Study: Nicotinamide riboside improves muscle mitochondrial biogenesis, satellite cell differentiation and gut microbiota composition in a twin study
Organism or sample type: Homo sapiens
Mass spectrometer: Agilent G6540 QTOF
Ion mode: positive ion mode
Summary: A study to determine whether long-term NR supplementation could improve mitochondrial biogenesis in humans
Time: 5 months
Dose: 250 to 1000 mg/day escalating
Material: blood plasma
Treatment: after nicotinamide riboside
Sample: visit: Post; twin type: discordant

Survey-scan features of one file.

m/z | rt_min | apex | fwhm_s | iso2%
380.338 | 8.08 | 8.2e2 | 4 | -
227.174 | 8.08 | 7.1e2 | 4 | -
325.202 | 8.08 | 4.8e2 | 9 | -
364.342 | 8.08 | 4.3e2 | 3 | -
243.287 | 8.09 | 6.3e2 | 10 | -
134.071 | 8.09 | 3.9e2 | 5 | -
218.977 | 8.10 | 1.2e3 | 4 | -
90.935 | 8.10 | 4.1e2 | 24 | -
145.985 | 8.11 | 8.2e2 | 7 | -
203.065 | 8.11 | 6.0e2 | 4 | -
322.285 | 8.11 | 5.4e2 | 12 | -
571.456 | 8.12 | 4.5e2 | 6 | -
84.959 | 8.13 | 1.4e3 | 9 | -
552.792 | 8.13 | 6.9e2 | 4 | -
177.951 | 8.13 | 6.9e2 | 6 | -
350.834 | 8.13 | 3.8e2 | 4 | -
474.834 | 8.14 | 8.8e2 | 2 | -
578.795 | 8.14 | 7.6e2 | 2 | -
64.015 | 8.15 | 1.7e3 | 6 | -
448.835 | 8.15 | 1.7e3 | 4 | -
359.903 | 8.15 | 1.3e3 | 5 | -
385.902 | 8.15 | 1.1e3 | 4 | -
344.876 | 8.15 | 1.1e3 | 4 | -
516.822 | 8.15 | 9.0e2 | 4 | -
193.142 | 8.15 | 7.0e2 | 17 | -
427.891 | 8.15 | 4.7e2 | 6 | -
438.806 | 8.15 | 4.2e2 | 4 | -
620.778 | 8.15 | 4.1e2 | 3 | -
282.906 | 8.16 | 1.2e3 | 9 | -
307.913 | 8.16 | 7.3e2 | 8 | -
226.161 | 8.16 | 6.5e2 | 17 | -
413.265 | 8.16 | 5.3e2 | 21 | -
364.959 | 8.16 | 4.7e2 | 5 | -
391.862 | 8.16 | 4.0e2 | 6 | -
386.864 | 8.17 | 8.4e2 | 10 | -
377.325 | 8.17 | 5.2e2 | 4 | -
195.185 | 8.17 | 4.7e2 | 15 | -
245.915 | 8.17 | 4.2e2 | 5 | -
126.989 | 8.17 | 4.0e2 | 7 | -
155.117 | 8.17 | 3.7e2 | 9 | -
